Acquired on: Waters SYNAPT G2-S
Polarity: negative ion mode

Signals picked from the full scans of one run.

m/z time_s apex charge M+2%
730.438 833 4.9e2 - -
794.611 833 4.6e2 1 -
726.480 833 4.5e2 - -
950.671 833 4.2e2 - -
693.534 833 4.2e2 - -
681.616 833 3.9e2 - -
527.314 833 3.6e2 - -
706.549 833 3.2e2 - -
208.986 833 3.0e2 - -
467.282 833 2.9e2 - -
788.972 836 7.8e2 - -
613.396 836 5.0e2 - -
471.332 836 4.8e2 - -
267.145 836 4.6e2 - -
467.410 836 4.2e2 - -
611.562 836 3.3e2 - -
285.242 836 3.2e2 - -
690.580 836 3.2e2 - -
654.502 836 3.1e2 - -
223.133 836 3.1e2 - -
737.592 839 1.7e3 1 -
715.471 839 1.1e3 - -
425.363 839 6.4e2 - -
367.358 839 5.0e2 - -
395.389 839 4.9e2 - -
453.394 839 4.7e2 - -
409.310 839 4.3e2 - -
585.364 839 3.1e2 - -
295.177 839 3.1e2 - -
797.594 839 3.0e2 - -
639.447 844 1.2e3 1 -
489.323 844 3.8e2 - -
735.542 844 3.0e2 - -
637.588 847 5.3e3 1 -
627.559 847 1.1e3 - -
789.613 847 4.8e2 - -
499.364 847 4.2e2 - -
625.468 847 3.0e2 - -
295.181 847 3.0e2 - -
641.627 850 6.7e2 - -
481.425 850 6.4e2 - -
653.499 850 5.4e2 - -
180.989 850 5.1e2 - -
397.367 850 3.8e2 - -
461.293 850 3.4e2 - -
135.970 850 3.2e2 - -
565.519 850 3.1e2 - -
723.577 853 1.6e3 - -
740.640 853 1.1e3 1 -
667.515 853 1.0e3 - -
808.629 853 5.3e2 - -
682.599 853 4.9e2 - -
730.612 853 4.2e2 - -
821.629 853 4.0e2 - -
387.113 853 3.5e2 - -
269.138 853 3.2e2 - -
201.113 853 3.2e2 - -
672.572 853 3.0e2 - -
537.488 853 2.9e2 - -
681.530 856 1.3e3 1 -
714.622 856 1.1e3 1 -
772.485 856 7.3e2 - -
704.595 856 4.8e2 - -
782.611 856 4.0e2 - -
571.497 856 3.4e2 - -
790.616 856 3.1e2 - -
721.563 856 3.1e2 - -
237.078 856 3.0e2 - -
351.183 856 2.9e2 - -
261.037 856 2.8e2 - -
581.525 859 1.3e3 1 -
640.624 859 1.1e3 - -
705.545 859 5.4e2 - -
841.569 859 3.2e2 - -
654.603 862 4.8e2 1 -
491.341 862 3.8e2 - -
463.311 862 3.0e2 - -
142.980 862 3.0e2 - -
696.549 865 1.0e3 - -
691.536 865 8.3e2 - -
765.595 865 4.7e2 - -
529.426 865 4.1e2 - -
754.656 868 3.1e3 1 -
744.628 868 1.1e3 1 -
698.629 868 9.4e2 1 -
822.642 868 7.4e2 1 -
601.526 868 4.7e2 - -
429.153 868 3.0e2 - -
790.625 868 2.9e2 - -
728.638 873 2.5e3 1 -
765.622 873 1.4e3 1 -
718.609 873 1.1e3 - -
796.625 873 9.7e2 1 -
666.604 873 7.9e2 - -
686.587 873 4.1e2 - -
654.596 873 4.0e2 1 -
817.642 873 3.0e2 - -
954.659 873 3.0e2 - -
187.041 876 2.8e2 - -
609.557 879 3.0e3 1 12
696.614 879 7.2e2 1 -
692.539 879 4.6e2 - -
753.547 879 3.5e2 - -
668.618 882 1.1e3 1 -
477.467 882 4.2e2 - -
840.566 882 4.0e2 - -
267.158 882 3.8e2 - -
658.587 882 3.2e2 - -
299.186 882 2.9e2 - -
712.644 885 2.0e3 1 -
768.672 885 1.2e3 1 -
751.608 885 7.2e2 1 -
758.643 885 5.4e2 - -
313.165 885 5.3e2 - -
760.641 885 4.4e2 - -
780.636 885 3.9e2 - -
670.595 885 3.1e2 - -
441.252 885 3.0e2 - -
710.629 888 2.2e3 1 -
742.654 888 1.5e3 1 24
711.631 888 1.2e3 - -
700.604 888 9.1e2 1 -
680.619 888 9.0e2 1 -
732.626 888 6.8e2 - -
379.156 888 5.5e2 - -
759.645 888 4.7e2 - -
664.625 888 4.3e2 - -
810.642 888 4.0e2 - -
811.643 888 3.6e2 - -
193.088 888 2.8e2 - -
731.524 891 8.4e3 1 13
114.988 891 4.4e2 - -
715.630 891 4.0e2 - -
717.570 894 2.8e2 - -
628.563 894 2.8e2 - -
126.905 894 2.8e2 - -
682.634 897 1.4e3 1 -
793.653 897 9.3e2 1 23
772.659 897 8.4e2 1 -
808.624 897 5.5e2 - -
702.610 897 4.3e2 - -
726.659 902 1.3e3 - -
684.611 902 7.1e2 1 -
716.625 902 5.0e2 - -
948.824 902 3.0e2 - -
756.670 905 2.7e3 1 -
694.634 905 1.8e3 1 -
782.686 905 1.6e3 1 -
724.645 905 1.5e3 1 -
746.642 905 9.7e2 1 -
777.603 905 7.8e2 1 -
747.628 905 4.1e2 - -
212.910 905 3.4e2 - -
223.029 908 6.1e2 - -
780.643 908 5.0e2 - -
683.635 908 4.2e2 - -
696.650 911 1.6e3 1 -
779.638 911 5.6e2 - -
796.700 911 5.2e2 - -
808.699 911 3.9e2 - -
239.061 911 3.6e2 - -
250.145 911 3.1e2 - -
740.676 914 2.4e3 1 -
730.644 914 9.3e2 - -
313.201 914 3.2e2 - -
787.677 914 2.8e2 - -
738.661 917 2.7e3 1 -
770.686 917 1.4e3 1 23
708.650 917 9.5e2 1 -
760.659 917 6.1e2 - -
692.655 917 5.4e2 - -
838.677 917 4.0e2 - -
327.188 920 5.1e2 - -
950.681 920 4.0e2 - -
287.185 920 2.8e2 - -
611.310 923 5.9e2 - -
700.634 923 2.9e2 - -
710.665 926 1.2e3 1 -
810.716 926 6.0e2 - -
800.693 926 4.0e2 1 -
822.715 926 3.0e2 - -
397.159 926 2.9e2 - -
722.666 931 1.4e3 1 -
754.690 931 1.4e3 - -
752.676 931 9.6e2 - -
774.673 931 8.6e2 1 43
852.692 931 4.5e2 - -
784.701 934 2.1e3 1 -
763.576 934 1.5e3 1 38
807.671 934 9.8e2 1 -
759.619 934 4.8e2 1 48
225.149 934 4.0e2 - -
691.542 934 3.6e2 - -
912.606 934 3.3e2 - -
880.663 934 3.0e2 - -
724.680 937 2.3e3 1 -
955.653 937 4.9e2 - -
325.164 937 4.0e2 - -
838.748 937 3.0e2 - -
249.977 937 2.9e2 - -
